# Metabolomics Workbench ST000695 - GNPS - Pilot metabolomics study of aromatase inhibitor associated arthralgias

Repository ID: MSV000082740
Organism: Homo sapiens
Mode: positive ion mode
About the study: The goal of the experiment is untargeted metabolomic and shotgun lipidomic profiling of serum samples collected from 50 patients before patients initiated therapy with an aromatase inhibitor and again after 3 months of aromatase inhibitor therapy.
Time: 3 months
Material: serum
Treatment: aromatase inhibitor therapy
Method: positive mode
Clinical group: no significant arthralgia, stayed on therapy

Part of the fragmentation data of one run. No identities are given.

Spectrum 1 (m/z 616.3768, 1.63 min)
278.1912	100
518.3191	55
616.3847	22
141.0707	21
534.2956	8
459.2422	8
459.2648	5
423.3028	4

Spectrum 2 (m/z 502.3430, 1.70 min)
502.3484	100
443.2724	26
399.2574	9
439.3247	6
161.0181	5
485.3560	5
405.3505	3
359.2028	3
85.1046	2
169.1292	2
313.2761	2
281.2462	2
165.0964	1
133.0850	1

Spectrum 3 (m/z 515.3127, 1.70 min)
515.3135	100
478.3303	13
104.1076	11
485.7831	6
513.6770	5
184.0723	2
449.1958	2
496.3522	1
162.9419	1
437.1971	1
240.0925	1
419.2024	1
329.2020	1
328.2093	1

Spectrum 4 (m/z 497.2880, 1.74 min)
184.0738	100
479.3332	44
185.0764	28
104.1078	24
105.1111	6
314.2781	6
125.0001	6
86.0976	4

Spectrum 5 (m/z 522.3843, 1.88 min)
184.0737	100
504.3452	39
104.1079	22
339.2894	5
124.9997	5

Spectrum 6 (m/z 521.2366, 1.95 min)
401.1967	100
503.4114	94
184.0711	30
465.1743	25
259.0147	22
461.2513	13
319.1940	11
461.2247	10
467.3935	7
465.1907	7
462.2725	7
201.1257	7
277.1929	5
259.0029	5

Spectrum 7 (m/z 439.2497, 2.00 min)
319.1941	100
337.2052	23
439.2464	18
379.2145	18

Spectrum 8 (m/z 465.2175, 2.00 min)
235.1478	100
331.1427	65
465.2137	43
237.1611	32
220.1238	31
197.0737	21
313.1381	17
281.1103	16
223.1483	15
225.0682	15
299.1236	13
409.1086	12
119.0836	11
129.0688	10

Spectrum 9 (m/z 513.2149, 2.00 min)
457.1498	100
513.2173	65
232.9852	6
195.0375	5
496.4192	4

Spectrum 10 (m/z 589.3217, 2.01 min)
589.3235	100
59.0622	12
529.3219	3
317.2065	2
531.2759	2
327.2372	2
281.2557	2

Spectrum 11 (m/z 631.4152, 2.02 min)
437.1938	100
532.2913	62
533.3539	54
532.2750	51
613.4304	50
533.3292	49
573.3669	48
297.2418	46
614.4847	41
613.3867	33
119.0854	29
614.3185	25
571.2905	24
571.1690	24

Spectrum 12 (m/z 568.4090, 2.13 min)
510.3545	100
568.4059	15
184.0732	12
492.3451	6

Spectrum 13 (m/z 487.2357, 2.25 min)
487.2324	100
281.0692	20
235.1134	17
217.0974	11
151.0509	6
427.0120	6
307.1964	1
133.0422	1

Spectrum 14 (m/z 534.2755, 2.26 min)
433.1535	100
534.2771	71
377.0919	25
244.9994	7
489.2115	6
321.0313	5

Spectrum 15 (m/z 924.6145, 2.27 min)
394.3523	100
377.3257	63
195.1217	30
924.6245	14
531.2729	5

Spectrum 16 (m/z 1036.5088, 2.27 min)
531.2737	100
548.2988	41
1036.5056	34
397.2010	6
411.1835	5

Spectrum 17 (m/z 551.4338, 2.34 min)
534.2852	100
295.1949	79
551.4302	65
313.2096	40
119.0856	22
491.2214	18
400.2051	9
309.1329	8
297.1259	7
120.0881	7
414.1984	6
533.2911	6
59.0639	6
133.0671	5

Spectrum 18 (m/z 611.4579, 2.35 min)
551.4363	100
295.1938	97
313.2033	49
576.4700	39
594.4763	35
558.4560	14
569.4454	13
355.2191	11
279.2349	7
277.2161	6
404.3639	5
314.2386	4
491.2263	4
540.4528	4

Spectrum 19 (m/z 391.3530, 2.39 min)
391.3588	100
149.0229	86
59.0634	37
195.0358	15
279.1582	14
167.0366	12
113.1293	9
356.2901	8
374.2429	8
356.2164	8
207.1009	7
117.9729	7
71.0872	6
373.0657	6

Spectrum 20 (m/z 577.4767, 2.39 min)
532.2770	100
577.4854	76
119.0857	30
559.4738	19
120.0896	12
195.0353	11
398.2049	11
397.2033	9
263.1250	6
133.0647	6
541.4780	6
264.1337	6
411.1882	5
307.1181	5

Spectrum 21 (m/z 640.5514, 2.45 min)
640.5483	100
577.4780	19
623.3049	13
559.4635	10
279.2318	9
595.5023	5
391.3554	5
297.2475	4
525.3845	4
559.4810	3
623.3354	3
525.3512	2
435.3532	2
506.3702	2

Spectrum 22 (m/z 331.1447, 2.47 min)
331.1460	100
220.1237	82
235.1469	67
273.0093	16
149.0228	13
91.0558	12
236.1227	10
206.1080	9
205.0898	8
281.1113	8
313.1385	7
314.1545	7
92.0600	6
193.0988	6

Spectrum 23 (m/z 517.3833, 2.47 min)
517.3833	100
237.1476	20
321.2371	7
461.1952	7
239.1574	5
303.2371	3
195.0323	3
405.1112	2
241.1942	1
239.1666	1
405.1237	1

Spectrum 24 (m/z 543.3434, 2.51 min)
543.3453	100
506.3536	11
104.1065	6
513.8068	5
541.6085	4
459.2133	4
321.2485	3
526.4601	3
240.1053	2
329.2043	2
59.0631	2
506.2903	1
454.4073	1
341.3081	1

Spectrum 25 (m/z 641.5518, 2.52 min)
641.5524	100
524.3644	72
526.3751	39
581.2840	34
280.2342	24
544.3468	18
560.4683	9
506.3705	9
617.4811	5
583.2430	5

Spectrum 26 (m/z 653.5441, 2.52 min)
653.5432	100
59.0629	14
636.2955	8
371.2211	2
546.3500	1
355.2165	1
371.2371	1
186.0792	1

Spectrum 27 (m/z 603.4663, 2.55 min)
321.2085	100
603.4653	84
339.2192	32

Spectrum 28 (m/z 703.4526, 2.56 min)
184.0718	100
562.3257	74
659.4185	71
588.3380	62
643.4230	28
562.3464	20
613.2884	14

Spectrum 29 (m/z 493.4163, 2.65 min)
493.4146	100
420.2402	27
308.1185	20
59.0632	15
476.3039	13
307.0949	12
364.1771	11
313.2079	8
475.3871	7
317.2501	6
476.2846	5
476.3924	5
419.2231	5
434.2708	3

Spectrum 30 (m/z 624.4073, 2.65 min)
562.3170	100
59.0623	61
571.4541	30
562.3361	18
295.1067	13
259.0107	12
543.4757	12
520.2621	6

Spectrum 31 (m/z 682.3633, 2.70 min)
682.3611	100
637.3027	20
581.2412	10
525.1758	2

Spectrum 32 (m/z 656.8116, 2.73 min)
639.3106	100
583.2464	40
637.3036	16
582.2467	10
527.1847	9
581.2402	6
656.8070	6
526.1812	5

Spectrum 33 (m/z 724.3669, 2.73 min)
724.3734	100
88.0760	11
637.2855	8
446.1589	4
694.8036	1

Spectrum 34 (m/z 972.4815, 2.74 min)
637.3034	100
654.3273	26
972.4780	18
581.2410	13

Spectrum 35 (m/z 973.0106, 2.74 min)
637.3044	100
638.3085	37
654.3314	22
581.2415	16
655.3348	9
582.2441	4

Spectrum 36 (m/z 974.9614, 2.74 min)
637.3026	100
974.9619	66
659.2855	52
638.3087	29
654.3310	21
581.2402	20
639.3131	18
640.3163	12
966.4385	6
582.2432	6
657.3459	4

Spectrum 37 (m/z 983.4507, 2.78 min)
637.3058	100
675.2614	97
983.4453	55
676.2584	45
638.3109	32
654.3419	24
675.2969	22
581.2512	11
654.3639	10
638.2745	10
659.2909	10
637.3287	9
329.2586	4
735.2655	4

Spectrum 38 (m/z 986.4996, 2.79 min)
682.3620	100
637.3104	95
986.5025	39
654.3291	34
659.3025	15
581.2507	11
638.3096	10
660.2878	5
581.2269	5

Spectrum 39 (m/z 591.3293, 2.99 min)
591.3326	100
59.0630	17
60.0625	3
556.4318	3
533.3556	3
135.0778	3
280.2309	3
177.1269	2
574.4487	2
573.4547	2
60.0692	1
556.4677	1

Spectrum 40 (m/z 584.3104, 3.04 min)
584.3120	100
539.2556	94
159.0792	17
567.4518	11
299.1371	8
483.2000	7
372.0606	5
231.0777	5
483.1840	5
253.1200	5
371.2272	5
195.0369	5
549.4541	5
107.0485	4

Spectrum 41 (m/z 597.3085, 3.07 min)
597.3076	100
562.4794	14
562.4974	9
59.0631	7
537.2881	5
579.4979	5
281.2491	5
544.4813	4
561.5063	3
580.4993	3
263.2352	3
299.2589	3
455.1345	2
561.4857	2

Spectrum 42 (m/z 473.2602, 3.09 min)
473.2628	100
195.0482	19
59.0645	19
279.0880	9
116.9671	8
376.9827	7
279.0980	3
88.0784	2

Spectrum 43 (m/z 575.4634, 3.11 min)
575.4604	100
433.1515	42
557.4551	26
377.0868	8
292.2098	6
335.1816	5
507.2212	4
381.3101	3
539.4370	3
235.1496	3
515.2947	2
215.1354	2
119.0860	2

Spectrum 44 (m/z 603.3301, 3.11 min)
603.3300	100
435.1637	11
323.2776	5
59.0632	4
545.2728	2
183.0373	2
543.0865	2
545.3015	1
543.3753	1
229.0007	1

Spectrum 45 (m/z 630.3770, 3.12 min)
630.3760	100
531.2715	60
100.1122	17
119.0846	11
263.1273	6
397.2044	4
133.0633	3
235.1485	3

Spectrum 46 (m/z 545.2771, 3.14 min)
435.1702	100
545.2754	32
229.0027	31
183.0399	12
379.1071	11
165.0341	5

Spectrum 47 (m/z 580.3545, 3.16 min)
195.0354	100
580.3582	27
116.9673	9
562.4926	5

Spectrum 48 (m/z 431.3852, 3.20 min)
237.0819	100
431.3812	74
195.0348	65
244.1918	17
228.1910	14
312.2938	13
244.2508	9
116.9665	9
165.0959	8
134.9777	7
97.1006	6
413.3423	5
191.1516	5
83.0845	4

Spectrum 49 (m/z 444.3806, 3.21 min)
324.2296	100
444.3802	86
59.0627	56
342.2398	43
384.2531	35
323.2279	32
310.2113	18
341.2354	13
381.3700	7
100.1124	7
309.2138	7
250.1713	7
399.2465	5
315.1881	5

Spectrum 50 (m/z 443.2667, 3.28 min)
323.2249	100
443.2674	42
383.2474	36
309.2093	33
341.2385	32
327.2198	11
401.2585	8

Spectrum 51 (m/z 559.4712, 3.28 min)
559.4663	100
541.4634	11
305.2464	5
499.3340	2

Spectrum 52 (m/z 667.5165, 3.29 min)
667.5161	100
607.5014	43
323.2278	35
341.2376	16
309.2094	12
327.2251	7
625.5031	5
626.1176	5
383.2482	5
632.5208	2
625.5335	2
367.2869	2
607.4625	2

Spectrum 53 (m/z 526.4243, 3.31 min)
327.2020	100
466.2227	27
327.2192	15
87.0420	12
491.3611	9
89.0636	8

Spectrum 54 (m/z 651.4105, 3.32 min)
367.2819	100
651.4172	49
195.0341	12
591.4493	10
591.4905	10
399.2939	8
59.0637	6

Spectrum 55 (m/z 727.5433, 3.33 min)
667.5165	100
443.2699	20
607.5002	18
727.5394	13
323.2281	13
309.2069	12
383.2440	9
341.2394	6
685.5362	5
327.2191	5

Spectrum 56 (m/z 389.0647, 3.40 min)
195.0358	100
116.9681	27
371.0527	18
389.0676	7
134.9779	4

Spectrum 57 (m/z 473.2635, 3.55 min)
473.2668	100
279.0922	24
195.0368	24
59.0617	20
237.0842	9
116.9666	8
413.2759	8
350.8835	4
59.0737	3
59.0884	2

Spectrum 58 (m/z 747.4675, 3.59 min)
618.3164	100
506.1932	55
674.3760	31
562.2526	30
747.4738	22
730.4257	21
177.0905	17
276.0988	14
553.2313	12
562.2230	8
438.2145	6
382.1387	4
600.3030	4

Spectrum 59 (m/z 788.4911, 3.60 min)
788.4999	100
59.0634	4
184.0703	3
195.0387	2
184.0836	1

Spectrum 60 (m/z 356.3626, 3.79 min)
59.0621	100
356.3623	45
298.3204	15
339.3359	12
339.3180	11
249.1845	8
253.1386	7

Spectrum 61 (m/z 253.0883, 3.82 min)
195.0367	100
116.9682	66
59.0630	55
253.0888	8
134.9789	6

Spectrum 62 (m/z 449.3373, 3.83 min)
449.3394	100
59.0625	49
152.8926	4

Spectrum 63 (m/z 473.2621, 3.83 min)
473.2681	100
195.0435	9
59.0648	7

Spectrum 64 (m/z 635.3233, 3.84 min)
635.3229	100
467.1334	21
579.2549	20
523.2163	12
579.2832	8
219.1786	8
523.1951	5
361.0843	4
241.1884	4
163.1105	3
271.2051	3

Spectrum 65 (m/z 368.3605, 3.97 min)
368.3598	100
59.0612	67
149.0242	48
101.0593	40
351.2356	20
195.0496	16
59.0685	13
350.3012	13
131.0699	4

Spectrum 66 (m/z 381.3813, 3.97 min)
381.3817	100
260.9592	36
259.0055	21
214.9879	12
172.9436	11
364.1621	9
321.0151	6
195.0446	5
200.9675	2

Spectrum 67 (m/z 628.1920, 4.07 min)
371.0999	100
355.0688	98
628.1931	69
445.1195	33
593.1574	22
223.0640	21
281.0491	17
341.0143	17
611.1589	14
266.9960	14
241.0764	11
297.0792	8
429.0854	7
429.1031	7

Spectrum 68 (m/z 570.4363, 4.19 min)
570.4342	100
177.0909	50
517.4528	14
553.4847	13
535.4645	13
371.2058	11
489.4729	8
489.4545	8
517.4869	5
133.0665	4
553.4212	2
255.2299	2

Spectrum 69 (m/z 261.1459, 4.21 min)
98.9757	100
99.9781	49
159.0335	43
201.0497	31
160.0034	31
158.9958	19
109.1052	8
226.1760	8
201.0639	7
178.0496	7
160.0337	5
140.0025	5
79.0541	4

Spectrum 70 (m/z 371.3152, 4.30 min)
129.0559	100
195.0369	94
147.0680	39
59.0631	36
326.3407	31
111.0430	31
101.0571	26
268.9480	20
268.2564	20
116.9634	16
259.1971	14
83.0489	14
57.0740	13
328.9904	9

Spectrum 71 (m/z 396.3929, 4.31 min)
59.0625	100
149.0227	69
396.3908	54
379.2128	45
249.0766	13
101.0606	11
261.1513	7
121.0271	5
361.1964	5
358.1331	4

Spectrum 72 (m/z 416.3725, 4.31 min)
416.3716	100
399.2446	39
399.3285	28
399.3479	24
381.3072	16
304.0785	9
129.0529	9
381.2955	8
356.0383	7
109.1042	6
143.1072	3
136.0843	3
55.0569	3
120.0892	3

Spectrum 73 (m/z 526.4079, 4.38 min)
177.0904	100
327.1888	41
133.0637	15
509.4170	5
405.9324	5
89.0604	4
509.3419	4
509.3958	4
509.4629	4

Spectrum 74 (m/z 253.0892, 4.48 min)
195.0362	100
116.9679	62
59.0626	42
253.0899	10
134.9790	6

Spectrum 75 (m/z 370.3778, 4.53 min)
370.3813	100
59.0627	54
325.3287	34
353.3277	6
335.3381	5
325.3497	5
353.1724	4
353.3424	4
353.2899	3
335.2631	3
312.3225	3
296.3184	3
212.2353	3
353.2665	2

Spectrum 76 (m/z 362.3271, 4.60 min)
362.3323	100
326.2331	12
344.2536	11
251.1944	8
327.2441	5
308.2202	5
284.9238	5
251.1868	3
177.1338	3

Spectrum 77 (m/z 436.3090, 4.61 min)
436.3121	100
376.2921	66
394.3051	18
374.2745	13
419.3322	8
419.3151	8
149.0228	8
98.9762	5
392.2908	3
391.2851	3

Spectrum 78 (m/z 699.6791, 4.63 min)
361.3279	100
360.3250	48
362.3295	46
699.6807	7

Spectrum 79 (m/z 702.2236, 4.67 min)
355.0699	100
371.1014	88
445.1176	64
429.0902	40
341.0163	27
667.1748	20
281.0533	19
223.0599	15
297.0833	14
267.0013	11
225.0480	5
184.0718	4

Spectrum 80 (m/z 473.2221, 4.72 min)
417.1590	100
473.2214	43
361.0963	10
147.0204	10
305.0337	4

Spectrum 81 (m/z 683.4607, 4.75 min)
623.3113	100
683.4594	76
622.3140	71
621.2972	26
510.1896	25
567.2476	19
511.2006	14
509.1867	11
224.0551	10
195.0350	9
59.0622	8
567.2735	8
493.3853	8
545.2842	6

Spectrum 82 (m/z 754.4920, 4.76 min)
417.1588	100
737.2528	100
621.3078	52
754.4886	34
698.2005	25
59.0637	13
613.1011	9
694.3678	9
713.2290	8
694.3477	7
134.0709	5
671.1769	5
623.3159	5
134.1175	4

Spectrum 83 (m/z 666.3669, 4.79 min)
621.3115	100
666.3687	98
509.1840	12
565.2479	8

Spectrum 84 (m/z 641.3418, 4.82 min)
624.3196	100
512.1921	15
641.3457	14
568.2565	13
623.3132	11
511.1912	8
567.2527	5

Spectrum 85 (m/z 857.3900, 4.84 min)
237.0834	100
857.3856	54
195.0359	21

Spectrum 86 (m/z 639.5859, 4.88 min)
622.3113	100
566.2505	41
510.1884	35
509.1856	20
454.1267	12
336.1815	9
565.2482	8
453.1230	8
335.1779	7
279.1154	7
223.0524	6
280.1186	6
272.2098	5
621.3102	5

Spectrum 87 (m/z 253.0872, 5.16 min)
195.0362	100
116.9685	83
59.0627	49
253.0897	13
134.9788	7

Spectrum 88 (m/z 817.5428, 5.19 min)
817.5478	100
688.3946	63
632.3371	24
744.4563	24
219.1746	18
576.2683	16
800.5143	11
163.1114	7
470.2278	7
697.5266	5
582.3604	4
179.1070	4
364.1883	4
759.5704	4

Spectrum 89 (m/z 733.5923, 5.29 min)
675.5424	100
184.0728	35
733.5887	31

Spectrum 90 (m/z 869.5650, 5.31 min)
675.5425	100
869.5703	23
184.0725	18

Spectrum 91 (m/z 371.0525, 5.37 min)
195.0353	100
371.0565	92
116.9674	63
329.0076	57
361.7531	39
162.9490	27
262.2513	16
118.9192	11
232.9800	10
362.2602	9
353.0336	9
325.3267	9
177.1176	7
59.0660	6
